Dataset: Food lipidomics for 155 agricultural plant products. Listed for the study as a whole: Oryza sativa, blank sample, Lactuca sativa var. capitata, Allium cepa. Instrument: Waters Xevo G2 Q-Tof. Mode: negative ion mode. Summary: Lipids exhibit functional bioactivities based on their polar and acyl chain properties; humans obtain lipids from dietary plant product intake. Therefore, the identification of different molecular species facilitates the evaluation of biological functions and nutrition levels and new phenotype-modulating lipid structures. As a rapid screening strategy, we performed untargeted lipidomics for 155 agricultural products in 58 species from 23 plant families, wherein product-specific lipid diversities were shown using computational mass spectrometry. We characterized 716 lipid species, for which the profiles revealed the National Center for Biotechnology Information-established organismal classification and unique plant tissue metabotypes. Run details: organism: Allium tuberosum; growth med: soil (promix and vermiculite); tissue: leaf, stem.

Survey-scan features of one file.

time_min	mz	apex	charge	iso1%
2.46	693.443	2.4e2	-	-
2.46	734.399	2.4e2	-	-
2.46	893.534	3.7e2	-	-
2.47	195.810	6.2e2	-	-
2.47	221.841	5.5e2	-	-
2.47	845.489	2.3e2	-	-
2.47	1012.559	4.6e2	-	-
2.47	1135.326	3.9e2	-	-
2.47	109.042	4.4e2	-	-
2.47	717.419	3.6e2	-	-
2.47	194.931	2.4e2	-	-
2.48	805.514	3.0e2	-	-
2.49	773.464	6.2e2	1	36
2.49	257.821	3.0e2	-	-
2.49	199.806	2.9e2	-	-
2.49	182.836	2.1e2	-	-
2.50	221.844	8.1e2	-	-
2.50	691.457	4.4e2	-	-
2.50	844.431	3.4e2	-	-
2.51	197.806	7.0e2	-	-
2.51	144.881	4.5e2	-	-
2.51	1011.548	4.4e2	-	-
2.51	768.454	3.4e2	-	-
2.51	849.487	2.0e2	-	-
2.51	695.477	3.2e2	-	-
2.51	845.431	3.1e2	-	-
2.51	760.255	2.0e2	-	-
2.52	773.462	7.0e2	-	-
2.52	109.040	6.9e2	-	-
2.52	106.040	2.4e2	-	-
2.52	142.881	2.3e2	-	-
2.52	722.454	4.8e2	-	-
2.53	895.468	2.4e2	-	-
2.53	906.504	2.2e2	-	-
2.53	695.462	6.9e2	-	-
2.53	195.808	3.8e2	-	-
2.53	847.485	5.0e2	-	-
2.53	671.454	3.1e2	-	-
2.53	223.840	2.6e2	-	-
2.53	805.496	2.5e2	-	-
2.53	760.237	2.2e2	-	-
2.53	160.843	2.1e2	-	-
2.54	180.838	7.4e2	-	-
2.54	851.509	5.6e2	-	-
2.54	199.802	3.6e2	-	-
2.54	897.565	2.2e2	-	-
2.54	320.718	5.3e2	-	-
2.54	775.471	4.3e2	-	-
2.55	257.816	5.5e2	-	-
2.55	637.389	3.7e2	-	-
2.55	106.041	2.0e2	-	-
2.55	691.456	4.6e2	-	-
2.55	162.840	4.4e2	-	-
2.56	747.473	3.7e2	-	-
2.56	756.464	3.4e2	-	-
2.56	142.881	2.2e2	-	-
2.56	101.934	2.7e2	-	-
2.57	255.823	5.3e2	-	-
2.57	762.257	3.7e2	-	-
2.57	845.472	7.0e2	-	-
2.57	110.042	2.7e2	-	-
2.57	123.052	2.1e2	-	-
2.58	661.407	2.9e2	-	-
2.58	261.886	2.5e2	-	-
2.58	872.528	7.7e2	-	-
2.58	868.509	4.6e2	-	-
2.58	132.867	2.1e2	-	-
2.58	740.429	5.5e2	-	-
2.58	671.462	4.7e2	1	56
2.58	322.714	4.3e2	-	-
2.59	805.511	6.3e2	-	-
2.59	746.471	3.6e2	-	-
2.59	137.038	2.2e2	-	-
2.59	842.500	5.3e2	1	72
2.59	857.502	3.9e2	-	-
2.59	107.022	2.8e2	-	-
2.59	854.508	2.5e2	-	-
2.60	821.502	3.0e2	-	-
2.60	767.462	2.2e2	-	-
2.60	841.483	7.2e2	-	-
2.60	669.459	5.1e2	-	-
2.60	694.461	3.8e2	-	-
2.60	261.892	3.7e2	-	-
2.60	871.498	2.1e2	-	-
2.61	199.806	3.0e2	-	-
2.61	853.492	6.6e2	-	-
2.61	849.509	4.9e2	-	-
2.61	882.439	3.2e2	-	-
2.61	855.487	2.7e2	-	-
2.61	930.379	2.3e2	-	-
2.61	167.877	2.0e2	-	-
2.62	842.489	7.1e2	1	66
2.62	177.907	2.1e2	-	-
2.62	903.484	3.7e2	-	-
2.62	740.415	2.0e2	-	-
2.63	195.811	6.4e2	-	-
2.63	144.881	2.2e2	-	-
2.63	883.469	4.0e2	-	-
2.63	850.504	3.1e2	-	-
2.63	839.487	2.6e2	-	-
2.64	774.463	3.7e2	-	-
2.64	695.467	7.3e2	-	-
2.64	142.881	3.6e2	-	-
2.64	101.938	3.1e2	-	-
2.65	806.520	4.8e2	-	-
2.65	775.473	3.2e2	-	-
2.65	869.508	4.4e2	-	-
2.65	805.499	4.1e2	-	-
2.66	255.822	6.9e2	-	-
2.66	144.923	2.3e2	-	-
2.67	195.806	7.9e2	-	-
2.67	257.817	5.3e2	-	-
2.67	322.716	2.6e2	-	-
2.68	1014.582	3.0e2	-	-
2.68	144.884	2.8e2	-	-
2.68	261.891	2.8e2	-	-
2.68	774.470	2.8e2	-	-
2.69	773.457	6.7e2	-	-
2.69	987.541	4.6e2	-	-
2.69	1111.540	4.2e2	-	-
2.69	762.254	3.6e2	-	-
2.69	842.446	3.3e2	-	-
2.69	1004.535	2.5e2	-	-
2.69	672.468	2.4e2	-	-
2.69	995.565	6.3e2	-	-
2.69	148.051	2.4e2	-	-
2.70	1047.507	2.1e2	-	-
2.70	159.976	2.1e2	-	-
2.70	732.453	3.0e2	-	-
2.70	985.532	2.9e2	-	-
2.71	996.539	3.9e2	-	-
2.71	697.482	2.1e2	-	-
2.71	967.562	7.1e2	-	-
2.71	1049.530	6.8e2	1	38
2.71	1013.571	5.5e2	1	90
2.71	645.418	5.3e2	-	-
2.71	1112.571	2.4e2	-	-
2.71	990.563	2.1e2	-	-
2.71	847.496	4.1e2	-	-
2.71	257.821	2.6e2	-	-
2.72	255.828	5.6e2	-	-
2.72	950.555	5.0e2	-	-
2.72	137.009	2.4e2	-	-
2.72	866.497	7.3e2	-	-
2.72	1014.585	6.8e2	-	-
2.72	144.880	3.5e2	-	-
2.72	963.490	2.9e2	-	-
2.73	901.472	5.7e2	1	36
2.73	963.468	4.8e2	-	-
2.73	968.570	4.7e2	-	-
2.73	1069.522	3.6e2	-	-
2.73	670.458	3.0e2	-	-
2.73	731.456	6.4e2	-	-
2.73	989.571	3.4e2	-	-
2.74	436.349	2.4e2	-	-
2.74	847.483	2.4e2	-	-
2.74	115.919	2.3e2	-	-
2.75	646.420	3.8e2	-	-
2.75	197.808	7.3e2	-	-
2.75	465.305	5.7e2	-	-
2.75	199.807	5.6e2	-	-
2.75	693.458	2.7e2	-	-
2.76	829.488	7.0e2	-	-
2.76	945.588	4.0e2	-	-
2.76	261.896	3.6e2	-	-
2.76	557.118	2.5e2	-	-
2.76	829.476	7.3e2	-	-
2.76	257.816	3.5e2	-	-
2.76	991.591	2.4e2	-	-
2.77	144.922	2.6e2	-	-
2.77	130.042	2.1e2	-	-
2.77	858.441	5.4e2	-	-
2.78	755.442	7.0e2	1	38
2.78	853.528	3.7e2	-	-
2.78	775.480	3.1e2	-	-
2.80	695.469	7.7e2	-	-
2.80	197.809	6.2e2	-	-
2.81	101.931	2.6e2	-	-
2.82	743.456	2.4e2	-	-
2.82	379.292	5.3e2	-	-
2.82	851.514	2.8e2	-	-
2.82	159.978	2.1e2	-	-
2.82	860.409	2.0e2	1	57
2.82	144.878	2.0e2	-	-
2.83	678.427	2.5e2	-	-
2.83	142.882	2.9e2	-	-
2.84	696.467	2.8e2	-	-
2.84	691.427	2.2e2	-	-
2.84	322.713	3.9e2	-	-
2.84	263.894	2.8e2	-	-
2.85	101.932	2.5e2	-	-
2.85	693.447	2.1e2	-	-
2.85	775.465	3.6e2	-	-
2.85	200.861	2.1e2	-	-
2.85	697.488	4.6e2	-	-
2.85	144.881	2.9e2	-	-
2.86	385.169	2.8e2	-	-
2.86	255.821	4.8e2	-	-
2.87	997.573	6.1e2	-	-
2.87	664.456	3.1e2	-	-
